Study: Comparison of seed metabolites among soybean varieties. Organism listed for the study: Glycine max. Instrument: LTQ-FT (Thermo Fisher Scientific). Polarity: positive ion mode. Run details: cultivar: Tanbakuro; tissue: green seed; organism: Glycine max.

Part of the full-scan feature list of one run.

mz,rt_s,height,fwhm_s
934.646,2481,1.6e3,115
1119.555,2481,9.6e2,33
379.044,2481,8.5e2,32
738.586,2481,8.0e2,18
687.496,2484,3.3e3,158
810.828,2484,1.1e3,62
810.350,2484,1.0e3,55
376.010,2484,8.3e2,23
762.529,2486,3.4e3,94
1102.838,2486,9.2e2,15
540.612,2489,4.0e3,25
551.854,2489,1.7e3,13
304.641,2489,1.3e3,154
188.017,2489,1.2e3,107
685.499,2489,1.1e3,75
781.596,2489,1.1e3,18
378.038,2492,3.6e3,45
469.354,2492,2.8e3,96
1101.642,2492,1.3e3,15
379.029,2492,1.3e3,23
738.569,2492,1.1e3,33
1118.863,2492,9.3e2,21
574.492,2494,1.7e3,69
833.545,2494,1.4e3,124
1465.029,2494,1.3e3,23
742.538,2494,1.2e3,41
188.018,2494,8.1e2,13
685.449,2497,1.8e3,99
1120.678,2497,1.1e3,52
117.589,2497,8.6e2,50
685.513,2497,7.7e2,43
378.016,2499,2.6e3,67
376.019,2499,2.2e3,57
1124.712,2499,1.8e3,91
540.617,2499,1.6e3,21
810.326,2499,1.1e3,43
1135.748,2499,1.1e3,31
610.308,2499,9.3e2,60
739.488,2499,8.7e2,23
935.650,2502,1.6e3,21
1102.644,2502,1.1e3,28
746.527,2502,7.1e2,23
850.544,2504,2.9e3,87
810.395,2504,1.9e3,13
747.509,2504,1.1e3,55
377.034,2504,9.3e2,13
1140.573,2504,9.2e2,31
551.366,2504,7.1e2,16
688.499,2507,1.4e3,10
1124.766,2507,1.2e3,18
1123.508,2507,1.2e3,98
610.259,2507,1.0e3,97
756.534,2507,8.7e2,54
1132.833,2507,8.2e2,25
712.500,2509,1.6e3,44
835.524,2509,1.5e3,23
728.523,2512,2.4e3,123
755.567,2512,2.2e3,114
249.206,2515,1.2e3,28
756.596,2515,7.5e2,15
236.184,2517,2.2e3,23
1147.759,2517,1.2e3,60
1125.711,2517,8.8e2,31
376.012,2517,7.0e2,26
1494.560,2520,1.9e3,31
1142.660,2520,1.5e3,59
810.962,2520,8.7e2,37
1133.794,2522,1.3e3,94
1141.618,2522,8.7e2,26
782.500,2522,7.7e2,19
540.612,2525,3.4e3,77
609.269,2525,1.8e3,45
521.321,2525,1.3e3,22
551.352,2527,1.8e3,44
266.232,2527,1.6e3,37
833.494,2527,9.9e2,64
934.668,2527,8.2e2,19
811.445,2527,7.7e2,14
834.521,2529,4.9e3,131
520.360,2529,2.9e3,28
703.510,2529,2.7e3,146
599.426,2529,1.3e3,16
1119.555,2529,1.2e3,67
780.644,2529,1.2e3,86
686.519,2532,2.1e3,42
521.363,2532,1.9e3,26
833.470,2532,1.4e3,147
811.374,2532,9.8e2,33
380.015,2532,7.3e2,21
520.313,2534,3.0e3,21
260.167,2534,1.8e3,14
810.897,2534,1.3e3,43
685.464,2534,1.2e3,23
1123.757,2534,1.2e3,18
520.303,2536,3.6e3,23
378.039,2536,3.4e3,14
1118.632,2536,1.8e3,64
1123.595,2536,1.7e3,59
737.517,2536,1.7e3,19
833.568,2536,1.5e3,94
